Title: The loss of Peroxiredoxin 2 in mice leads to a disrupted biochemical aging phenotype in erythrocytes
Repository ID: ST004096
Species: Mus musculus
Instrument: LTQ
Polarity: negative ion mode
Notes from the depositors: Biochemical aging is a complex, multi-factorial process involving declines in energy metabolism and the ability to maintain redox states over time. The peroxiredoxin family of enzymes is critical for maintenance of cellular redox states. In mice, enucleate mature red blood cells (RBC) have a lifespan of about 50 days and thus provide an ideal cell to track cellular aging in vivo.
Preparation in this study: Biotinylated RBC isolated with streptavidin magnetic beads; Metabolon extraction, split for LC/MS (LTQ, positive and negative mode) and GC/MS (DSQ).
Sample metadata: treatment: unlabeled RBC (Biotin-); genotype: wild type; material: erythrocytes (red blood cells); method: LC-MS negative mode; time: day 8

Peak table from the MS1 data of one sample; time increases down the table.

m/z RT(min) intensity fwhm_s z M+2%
328.5 3.88 2.3e3 6 - -
462.7 3.88 1.2e3 5 - -
519.9 3.88 1.1e3 1 - -
560.1 3.89 1.1e3 5 - -
275.0 3.89 2.0e3 16 - -
440.1 3.89 1.9e3 5 - -
308.7 3.89 1.7e3 4 - -
310.5 3.89 1.3e3 3 - -
433.5 3.89 1.3e3 6 - -
538.0 3.89 1.2e3 4 - -
574.5 3.89 1.1e3 4 - -
396.9 3.90 1.4e3 3 - -
563.3 3.90 1.2e3 4 - -
224.2 3.90 1.1e3 7 - -
326.9 3.91 1.8e3 8 - -
267.2 3.91 1.7e3 8 - -
412.7 3.91 1.6e3 3 - -
314.4 3.91 1.5e3 5 - -
342.0 3.91 1.2e3 2 - -
325.7 3.91 1.2e3 7 - -
524.0 3.91 1.1e3 7 - -
524.5 3.92 1.5e3 10 - -
326.3 3.92 1.4e3 4 - -
488.6 3.92 1.1e3 3 - -
425.7 3.92 1.1e3 7 - -
309.2 3.93 1.4e3 6 - -
345.5 3.93 1.2e3 7 - -
426.7 3.93 1.2e3 4 - -
376.7 3.93 1.2e3 3 - -
407.7 3.93 1.2e3 2 - -
144.3 3.94 4.0e3 12 - -
414.2 3.94 1.4e3 7 - -
362.8 3.94 1.2e3 4 - -
598.8 3.94 1.1e3 3 - -
226.3 3.95 1.5e3 9 - -
413.9 3.95 1.2e3 5 - -
370.8 3.95 1.2e3 5 - -
432.7 3.95 1.2e3 7 - -
622.6 3.95 1.1e3 1 - -
150.1 3.96 1.4e4 3 - -
287.0 3.96 1.5e3 5 - -
395.0 3.96 1.3e3 8 - -
508.2 3.96 1.2e3 8 - -
248.2 3.96 1.1e3 3 - -
202.2 3.96 4.1e3 2 - -
427.9 3.96 1.4e3 5 - -
350.1 3.96 1.4e3 8 - -
438.0 3.96 1.2e3 2 - -
536.0 3.96 1.2e3 3 - -
311.3 3.97 2.2e3 27 - -
300.8 3.97 1.8e3 5 - -
412.4 3.97 1.4e3 7 - -
349.4 3.97 1.3e3 4 - -
242.2 3.98 1.2e4 2 - -
286.6 3.98 2.1e3 5 - -
338.2 3.98 1.5e3 6 - -
415.4 3.98 1.5e3 5 - -
476.4 3.98 1.4e3 4 - -
462.6 3.98 1.2e3 3 - -
298.3 3.99 2.8e3 2 - -
395.5 3.99 1.8e3 7 - -
341.1 3.99 1.7e3 3 - -
251.7 3.99 1.1e3 6 - -
671.9 3.99 1.1e3 4 - -
352.2 3.99 1.1e3 4 - -
228.2 3.99 4.0e3 21 - -
264.3 3.99 2.1e3 9 - -
456.4 3.99 1.5e3 5 - -
332.7 3.99 1.5e3 7 - -
518.2 3.99 1.4e3 5 - -
404.8 3.99 1.2e3 3 - -
350.9 3.99 1.2e3 7 - -
475.5 3.99 1.1e3 2 - -
477.4 3.99 1.1e3 5 - -
244.1 4.00 2.0e3 8 - -
266.9 4.00 2.0e3 5 - -
344.7 4.00 1.4e3 5 - -
498.7 4.00 1.3e3 3 1 -
461.9 4.00 1.3e3 8 - -
463.4 4.00 1.2e3 6 - -
478.0 4.01 3.0e3 8 - -
316.5 4.01 2.2e3 15 - -
328.3 4.01 1.4e3 5 - -
314.8 4.01 1.3e3 3 - -
392.6 4.01 1.2e3 14 - -
374.6 4.01 1.2e3 6 - -
272.6 4.02 2.2e3 8 - -
454.2 4.02 1.3e3 10 - -
345.1 4.02 1.2e3 11 - -
434.6 4.02 1.1e3 6 - -
259.2 4.02 3.2e3 3 - -
373.2 4.02 1.4e3 4 - -
503.8 4.02 1.3e3 5 - -
338.7 4.03 2.1e3 10 - -
364.0 4.03 2.0e3 11 - -
370.5 4.03 1.6e3 8 - -
313.2 4.04 9.6e3 2 1 -
312.5 4.04 3.9e3 34 - -
378.9 4.04 1.8e3 5 1 -
252.1 4.04 1.7e3 5 - -
